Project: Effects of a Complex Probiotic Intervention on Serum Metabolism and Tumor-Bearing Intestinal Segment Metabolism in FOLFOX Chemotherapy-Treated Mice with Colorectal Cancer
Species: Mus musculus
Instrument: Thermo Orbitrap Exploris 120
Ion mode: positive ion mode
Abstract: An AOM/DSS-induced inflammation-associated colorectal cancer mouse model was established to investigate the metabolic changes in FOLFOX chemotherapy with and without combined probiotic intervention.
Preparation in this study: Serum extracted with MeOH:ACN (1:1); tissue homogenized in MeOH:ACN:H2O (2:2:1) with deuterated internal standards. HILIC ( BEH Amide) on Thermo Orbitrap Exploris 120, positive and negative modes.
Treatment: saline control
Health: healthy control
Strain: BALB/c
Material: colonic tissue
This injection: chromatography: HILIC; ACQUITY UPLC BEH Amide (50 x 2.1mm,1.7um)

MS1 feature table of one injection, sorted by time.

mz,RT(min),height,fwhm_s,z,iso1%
318.300,1.56,1.8e5,23,-,-
83.060,1.57,2.6e6,25,-,-
263.142,1.57,1.4e6,7,1,12
99.092,1.57,2.5e5,22,-,-
129.066,1.57,2.1e5,21,-,-
130.086,1.57,1.8e5,7,-,-
422.326,1.58,7.0e5,9,1,25
235.111,1.58,3.4e5,5,-,-
808.639,1.58,3.4e5,9,-,-
196.083,1.58,2.8e5,5,-,-
111.091,1.58,2.4e5,25,-,-
837.678,1.58,2.2e5,9,-,-
108.055,1.59,1.4e6,24,-,-
124.024,1.59,5.7e5,22,-,-
336.101,1.59,5.4e5,3,1,23
350.086,1.59,3.8e5,5,-,-
178.071,1.59,2.9e5,23,-,-
129.102,1.59,2.6e5,24,-,-
210.079,1.59,2.3e5,5,-,-
164.082,1.59,2.2e5,17,-,-
244.190,1.59,2.2e5,6,-,-
334.112,1.59,2.1e5,5,-,-
225.090,1.60,8.8e5,4,-,-
182.048,1.60,6.9e5,4,-,-
97.076,1.60,6.0e5,27,-,-
88.050,1.60,3.9e5,21,-,-
229.061,1.60,3.4e5,4,-,-
245.034,1.60,3.1e5,4,-,-
318.181,1.60,2.8e5,5,-,-
312.130,1.61,2.5e6,5,1,11
833.650,1.61,1.6e6,7,1,51
452.313,1.61,1.3e6,7,1,25
849.624,1.61,1.1e6,6,1,51
835.665,1.61,1.1e6,7,1,49
180.088,1.61,8.1e5,6,-,-
807.636,1.61,6.8e5,9,-,-
851.639,1.61,6.3e5,7,1,52
384.310,1.61,3.9e5,9,1,40
219.076,1.61,3.1e5,7,-,-
186.112,1.61,2.4e5,9,-,-
